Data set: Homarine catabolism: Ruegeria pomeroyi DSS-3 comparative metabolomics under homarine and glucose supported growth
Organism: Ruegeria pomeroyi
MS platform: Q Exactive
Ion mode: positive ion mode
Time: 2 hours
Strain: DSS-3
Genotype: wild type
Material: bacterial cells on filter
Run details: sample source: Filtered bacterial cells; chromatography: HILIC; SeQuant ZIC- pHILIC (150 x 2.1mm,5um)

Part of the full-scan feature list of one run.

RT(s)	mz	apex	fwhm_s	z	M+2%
793	138.0914	6.3e4	43	-	-
793	106.0528	1.9e4	9	-	-
793	182.0237	1.8e4	106	-	-
793	378.8624	1.8e4	32	-	-
793	399.8908	1.6e4	54	-	-
794	124.0414	3.5e4	95	-	-
794	232.1405	2.0e4	19	-	-
794	278.9950	1.9e4	62	-	-
795	122.0065	3.5e4	68	-	-
795	315.9205	2.2e4	32	-	-
796	278.9032	9.2e4	51	-	-
796	168.9460	4.2e4	40	-	-
796	203.9557	4.0e4	48	-	-
796	96.9578	3.0e4	55	-	-
798	144.9275	1.3e5	56	-	-
798	400.8875	4.5e4	53	-	-
798	234.9178	2.8e4	40	-	-
798	326.1082	1.5e4	11	-	-
798	300.8849	3.3e4	43	-	-
799	162.9291	3.6e4	56	-	-
799	93.0408	2.5e4	116	-	-
800	78.9563	4.6e4	68	-	-
800	184.9201	1.5e4	44	-	-
803	202.9218	3.9e4	46	-	-
803	186.9441	2.9e4	37	-	-
803	120.9725	2.2e4	56	-	-
803	291.1298	3.9e4	12	-	-
803	280.8996	1.7e4	41	-	-
804	106.0524	2.0e4	7	-	-
805	60.0673	2.5e4	11	-	-
809	490.9922	1.9e4	12	-	-
809	197.0086	1.6e4	57	-	-
810	167.0129	1.8e4	63	-	-
812	469.0101	3.5e4	12	-	-
812	157.0420	3.5e4	13	-	-
812	368.0535	2.8e4	12	-	-
813	391.0324	1.3e5	13	1	-
813	364.0654	4.8e4	14	-	-
813	413.0144	3.6e4	14	-	-
813	447.0280	3.2e4	12	-	-
813	140.0373	1.6e4	9	-	-
815	305.0008	3.2e4	12	-	-
815	106.0529	1.9e4	17	-	-
817	299.0850	7.5e4	11	-	-
817	217.9698	5.3e4	9	-	-
818	283.0189	1.1e5	13	1	-
818	225.0159	5.0e4	12	-	-
818	243.0266	3.4e4	12	-	-
818	87.0923	3.3e4	4	-	-
818	60.0673	2.4e4	13	-	-
818	140.0373	1.8e4	15	-	-
818	278.0636	5.9e4	12	-	-
818	165.0673	4.4e4	120	-	-
818	98.9847	4.0e4	14	-	-
818	321.0670	2.1e4	12	-	-
818	207.0054	1.9e4	9	-	-
819	127.0392	4.8e4	13	-	-
819	261.0371	3.8e4	14	-	-
819	360.9963	3.3e4	13	-	-
819	217.9503	2.4e4	24	-	-
820	164.9300	5.3e4	31	-	-
820	140.0108	2.3e4	17	-	-
822	529.9709	2.6e4	20	-	-
823	508.0033	7.5e4	17	-	-
823	203.0068	2.2e4	24	-	-
824	142.9481	9.8e4	28	-	-
824	298.9020	3.6e4	28	-	-
824	157.0285	2.7e4	122	-	-
824	242.9075	2.5e4	31	-	-
824	84.0580	2.2e4	22	-	-
824	236.8993	2.0e4	30	-	-
824	285.0693	1.9e4	7	-	-
825	220.9255	9.2e4	33	-	-
825	263.0875	4.0e4	13	-	-
825	60.0671	2.5e4	10	-	-
825	106.0528	1.8e4	20	-	-
825	183.9747	1.7e4	23	-	-
827	105.0427	1.0e5	51	-	-
827	570.9994	5.2e4	17	1	22
827	218.9843	2.5e4	34	-	-
827	551.9537	1.7e4	10	-	-
827	112.0621	4.0e4	23	-	-
828	117.1138	2.4e4	126	-	-
828	362.0627	1.7e4	8	-	-
829	744.0829	3.5e4	17	1	-
829	160.0353	3.0e4	12	-	-
829	157.0739	2.5e4	25	-	-
829	262.8973	2.1e4	8	-	-
829	204.9130	1.9e4	13	-	-
829	181.0478	1.7e4	89	-	-
829	340.8749	1.7e4	9	-	-
830	123.0555	7.9e4	183	-	-
830	180.8945	5.3e4	9	-	-
830	290.0983	2.9e4	8	-	-
830	276.9207	2.7e4	31	-	-
830	239.9228	2.4e4	9	-	-
831	308.0911	1.3e5	15	1	-
831	340.0810	6.6e4	10	-	-
831	318.8927	4.5e4	10	-	-
831	422.0361	4.3e4	13	-	-
831	149.0639	4.1e4	10	-	-
831	240.9569	3.5e4	8	-	-
831	224.9791	3.3e4	12	-	-
831	270.1482	2.7e4	10	-	-
831	340.8651	2.2e4	11	-	-
831	336.3261	2.1e4	103	-	-
831	223.9450	1.7e4	13	-	-
831	405.0094	1.6e4	18	-	-
832	138.0914	6.8e4	550	-	-
832	278.8618	6.4e4	12	-	-
832	198.9436	4.4e4	13	-	-
832	284.8699	2.8e4	7	-	-
832	142.0248	1.9e4	10	-	-
832	264.8837	1.9e4	10	-	-
832	438.8421	1.5e4	8	-	-
833	183.9652	1.1e5	14	-	-
833	88.0763	1.1e5	49	-	-
833	220.9159	5.4e4	14	-	-
833	158.9126	5.0e4	15	-	-
833	382.8369	4.5e4	9	-	-
833	317.0980	2.9e4	13	-	-
833	338.9240	2.5e4	11	-	-
833	398.8112	2.0e4	10	-	-
834	254.9389	2.7e4	33	-	-
834	492.3238	2.6e4	24	-	-
834	193.1588	2.0e4	73	-	-
834	377.8818	1.9e4	11	-	-
835	172.0969	1.7e4	67	-	-
836	60.0673	2.6e4	13	-	-
836	240.9059	2.3e4	13	-	-
836	139.0503	2.0e4	99	-	-
836	322.9465	1.7e4	13	-	-
837	215.0810	1.3e5	14	-	-
837	257.9325	8.0e4	14	-	-
837	372.9265	3.4e4	12	-	-
837	487.9204	2.7e4	13	-	-
839	176.9616	6.1e4	17	-	-
839	262.0924	1.6e4	14	-	-
840	635.1411	1.6e4	12	-	-
841	307.0833	4.4e4	14	2	-
841	486.8586	1.6e4	9	-	-
841	717.9083	1.6e4	9	-	-
842	191.1027	8.5e4	14	-	-
842	259.0923	7.5e4	8	-	-
842	186.9559	1.9e4	9	-	-
842	259.0986	1.6e4	5	-	-
843	669.0793	7.7e4	12	1	51
843	313.1434	4.4e4	291	-	-
843	602.9143	2.0e4	12	-	-
844	128.0708	1.9e4	17	-	-
845	674.0737	2.7e4	14	1	64
845	177.0451	2.6e4	9	-	-
845	355.3682	1.5e4	61	-	-
846	767.0458	2.0e4	16	-	-
848	711.1270	8.1e4	14	1	20
848	153.9571	3.4e4	15	-	-
848	262.0342	1.6e4	15	-	-
849	202.9972	5.4e4	15	-	-
849	186.1854	1.6e4	40	-	-
850	87.0923	1.0e5	7	-	-
850	117.0662	6.6e4	4	-	-
850	115.0869	3.5e4	4	-	-
850	145.0972	2.1e4	5	-	-
850	106.0529	1.9e4	26	-	-
850	254.9729	1.8e4	23	-	-
850	85.0403	1.8e4	39	-	-
850	232.9987	1.5e4	7	-	-
851	365.0107	1.3e5	7	-	-
851	244.0237	1.1e5	18	-	-
851	232.9910	8.3e4	8	-	-
851	482.9653	6.0e4	25	-	-
851	465.9254	3.8e4	9	-	-
851	596.8974	3.6e4	10	-	-
851	276.9644	3.0e4	14	-	-
851	246.0210	2.3e4	15	-	-
851	580.9194	2.1e4	12	-	-
851	651.4986	2.0e4	9	-	-
851	268.9510	1.9e4	26	-	-
851	711.9902	1.8e4	8	-	-
851	211.0052	1.5e4	27	-	-
852	575.9769	1.1e5	7	-	-
852	367.9711	8.3e4	20	-	-
852	460.9826	7.2e4	7	-	-
852	218.9748	6.6e4	19	-	-
852	333.9685	6.6e4	12	-	-
852	292.9420	6.5e4	13	-	-
852	179.0097	6.5e4	13	-	-
852	134.0273	6.4e4	8	-	-
852	597.9592	6.2e4	24	-	-
852	249.0201	6.1e4	8	-	-
852	116.0015	5.7e4	9	-	-
852	250.9879	5.3e4	53	-	-
852	235.9506	4.5e4	12	-	-
852	391.9583	4.5e4	11	-	-
852	712.9532	4.3e4	24	-	-
852	481.9036	4.1e4	8	-	-
852	765.4950	4.0e4	11	-	-
852	690.9722	2.8e4	7	-	-
852	650.5007	2.7e4	12	-	-
852	345.9888	2.7e4	8	-	-
852	317.9912	2.5e4	13	-	-
852	596.9967	2.1e4	6	-	-
852	221.0078	1.9e4	19	-	-
852	310.9526	1.8e4	7	-	-
853	134.0248	5.0e4	9	-	-
853	366.9096	5.0e4	10	-	-
853	766.4933	3.7e4	9	-	-
853	407.9359	3.1e4	8	-	-
853	364.0135	3.1e4	8	-	-
853	256.2635	2.4e4	122	-	-
853	577.9745	2.1e4	7	-	-
854	260.0013	1.7e5	19	-	-
854	190.0499	4.8e4	662	-	-
854	881.4874	3.3e4	12	1	-
854	404.0256	3.2e4	13	-	-
854	236.9854	2.5e4	18	-	-
854	278.0119	2.3e4	16	-	-
854	535.5070	2.2e4	4	-	-
854	245.0250	1.7e4	16	-	-
854	152.1071	1.6e4	36	-	-
855	880.4886	3.6e4	13	-	-
856	304.1615	2.6e4	11	-	-
858	767.9706	1.6e4	10	-	-
859	276.1554	1.7e4	14	-	-
860	156.9908	1.6e5	4	-	-
860	73.0767	1.3e5	4	-	-
860	69.0455	1.2e5	5	-	-
860	103.0870	9.3e4	4	-	-
860	117.0662	7.9e4	4	-	-
860	102.0666	6.6e4	4	-	-
860	89.0715	6.2e4	4	-	-
860	126.1028	6.1e4	4	-	-
860	115.0869	6.0e4	4	-	-
860	111.0920	5.7e4	4	-	-
860	85.0767	5.4e4	4	-	-
860	117.1026	5.3e4	5	-	-
860	112.0873	5.1e4	4	-	-
860	89.0352	4.7e4	4	-	-
860	127.0868	4.7e4	4	-	-
860	129.1025	4.3e4	6	-	-
860	210.0585	3.5e4	44	-	-
860	99.0922	3.5e4	4	-	-
860	100.0874	3.2e4	6	-	-
860	143.0816	3.1e4	8	-	-
860	103.0507	2.5e4	9	-	-
860	141.0659	2.4e4	7	-	-
860	156.0769	2.2e4	3	-	-
860	132.0770	1.7e4	8	-	-
861	827.9462	1.9e4	23	-	-
862	248.0766	8.2e4	9	-	-
862	278.0871	5.2e4	10	-	-
863	487.9206	2.4e4	6	-	-
864	215.0810	1.5e5	10	-	-
864	602.9147	2.5e4	6	-	-
864	607.8701	1.7e4	7	-	-
864	293.0980	1.7e4	19	-	-
864	236.8899	1.6e4	20	-	-
864	273.9066	1.5e4	16	-	-
865	257.9325	7.9e4	13	-	-
865	176.9616	5.8e4	21	-	-
865	372.9264	2.8e4	10	-	-
865	377.8820	2.2e4	12	-	-
865	470.8816	1.9e4	8	-	-
865	396.9141	1.6e4	8	-	-
866	158.9125	6.1e4	48	-	-
866	240.9060	2.5e4	13	-	-
867	246.9672	1.6e4	8	-	-
867	417.8464	1.6e4	14	-	-
868	278.8620	7.2e4	22	-	-
868	168.9898	2.4e4	9	-	-
869	382.8368	4.1e4	15	-	-
869	123.0807	2.5e4	129	-	-
869	338.9240	2.3e4	29	-	-
869	254.9388	2.2e4	47	-	-
869	190.9717	2.1e4	11	-	-
869	340.8650	2.1e4	25	-	-
869	322.9465	1.5e4	35	-	-
870	190.1075	1.1e5	120	1	-
871	270.1482	2.6e4	23	-	-
871	297.8977	2.0e4	12	-	-
871	264.8838	2.0e4	12	-	-
872	308.0911	9.8e4	27	-	-
872	356.0759	5.4e4	10	-	-
872	220.9159	4.2e4	37	-	-
872	318.8927	4.2e4	45	-	-
872	284.8699	3.2e4	24	-	-
872	215.0163	2.9e4	13	-	-
872	398.8112	2.3e4	12	-	-
872	300.8438	1.8e4	34	-	-
873	198.9436	4.3e4	39	-	-
873	316.9521	1.7e4	35	-	-
873	378.0577	1.7e4	10	-	-
875	60.0582	1.5e5	14	-	-
875	396.8700	1.6e4	36	-	-
878	223.9450	2.9e4	56	-	-
878	340.8747	2.1e4	70	-	-
880	224.9791	4.1e4	117	-	-
880	87.0923	2.9e4	5	-	-
880	106.0528	1.6e4	21	-	-
881	72.0815	1.1e5	19	-	-
881	112.0621	8.5e4	10	-	-
881	96.0561	4.2e4	16	-	-
881	159.0224	1.7e4	4	-	-
882	60.0582	1.6e5	5	-	-
882	183.9652	9.2e4	50	-	-
882	180.8945	7.0e4	106	-	-
882	70.0659	6.7e4	14	-	-
882	120.0559	2.7e4	10	-	-
882	276.9207	2.7e4	53	-	-
882	86.0971	1.6e4	18	-	-
883	240.9569	4.9e4	114	-	-
883	204.9131	2.7e4	121	-	-
883	262.8973	2.6e4	89	-	-
885	88.0763	1.1e5	28	-	-
887	212.0741	3.6e4	35	-	-
887	256.2272	1.6e4	114	-	-
888	60.0582	1.6e5	8	-	-
888	141.0005	8.5e4	204	-	-
889	86.0607	1.1e5	286	-	-
889	502.0022	2.3e4	16	-	-
889	256.1657	1.6e4	82	-	-
892	399.1444	2.0e4	65	-	-
894	60.0582	1.6e5	8	-	-
894	306.0753	5.1e4	14	-	-
897	444.0317	1.9e4	25	-	-
897	151.0966	1.6e4	102	-	-
899	261.1210	3.4e4	92	-	-
905	203.0067	2.7e4	123	-	-
905	198.1853	2.6e4	343	-	-
906	124.0414	4.6e4	37	-	-
906	338.8853	1.9e4	130	-	-
906	61.0422	1.8e4	76	-	-
906	140.0374	1.5e4	51	-	-
911	154.9902	1.6e5	7	-	-
911	73.0767	1.6e5	4	-	-
911	97.0765	1.5e5	4	-	-
911	117.0661	1.3e5	4	-	-
911	69.0455	1.3e5	4	-	-
911	103.0870	1.2e5	4	-	-
911	88.0763	1.2e5	16	-	-
911	89.0715	1.1e5	4	-	-
911	102.0666	1.1e5	4	-	-
911	111.0920	8.4e4	4	-	-
911	115.0869	8.1e4	4	-	-
911	89.0351	8.0e4	5	-	-
911	126.1028	7.3e4	5	-	-
911	85.0766	7.1e4	4	-	-
911	140.0818	7.0e4	6	-	-
911	103.0506	6.4e4	7	-	-
911	117.1025	5.6e4	5	-	-
911	126.0664	5.4e4	4	-	-
911	76.0764	5.4e4	4	-	-
911	124.0871	5.0e4	5	-	-
911	127.0868	5.0e4	4	-	-
911	100.0510	5.0e4	4	-	-
911	100.0873	4.9e4	6	-	-
911	146.0930	4.6e4	6	-	-
911	114.0665	4.4e4	14	-	-
911	145.0972	4.4e4	4	-	-
911	129.0660	4.3e4	5	-	-
911	367.0940	3.8e4	63	-	-
911	113.1077	3.7e4	5	-	-
911	147.0766	3.6e4	5	-	-
911	127.0503	3.5e4	5	-	-
911	270.1481	3.4e4	4	-	-
911	99.0921	3.3e4	4	-	-
911	132.0769	3.0e4	7	-	-
911	141.0659	2.9e4	4	-	-
911	130.0612	2.8e4	5	-	-
911	115.0505	2.6e4	11	-	-
911	136.0870	2.6e4	4	-	-
911	130.9666	2.5e4	6	-	-
911	85.0403	2.4e4	9	-	-
911	150.1026	2.2e4	26	-	-
911	142.1227	2.0e4	34	-	-
911	229.0724	1.7e4	63	-	-
914	483.9919	2.1e4	23	-	-
914	420.3318	1.6e4	233	-	-
914	106.0529	1.6e4	30	-	-
916	220.8872	1.8e4	108	-	-
921	112.0621	4.7e4	12	-	-
923	201.1023	2.2e4	51	-	-
924	218.9842	3.9e4	198	-	-
925	127.0748	1.9e4	12	-	-
926	234.0771	7.5e4	173	-	-
926	84.9119	1.9e4	130	-	-
927	250.0510	2.1e4	139	-	-
928	183.9747	1.8e4	81	-	-
929	125.0381	5.4e4	72	-	-
929	61.0421	1.6e4	5	-	-
937	143.0485	1.6e4	66	-	-
938	164.1263	8.5e4	98	-	-
938	180.9040	2.1e4	116	-	-
940	236.8991	2.1e4	130	-	-
941	298.9025	2.5e4	76	-	-
941	239.9322	2.3e4	125	-	-
942	220.9254	8.0e4	150	-	-
942	250.1779	2.1e4	165	-	-
942	201.9727	1.6e4	96	-	-
943	142.9481	1.0e5	187	-	-
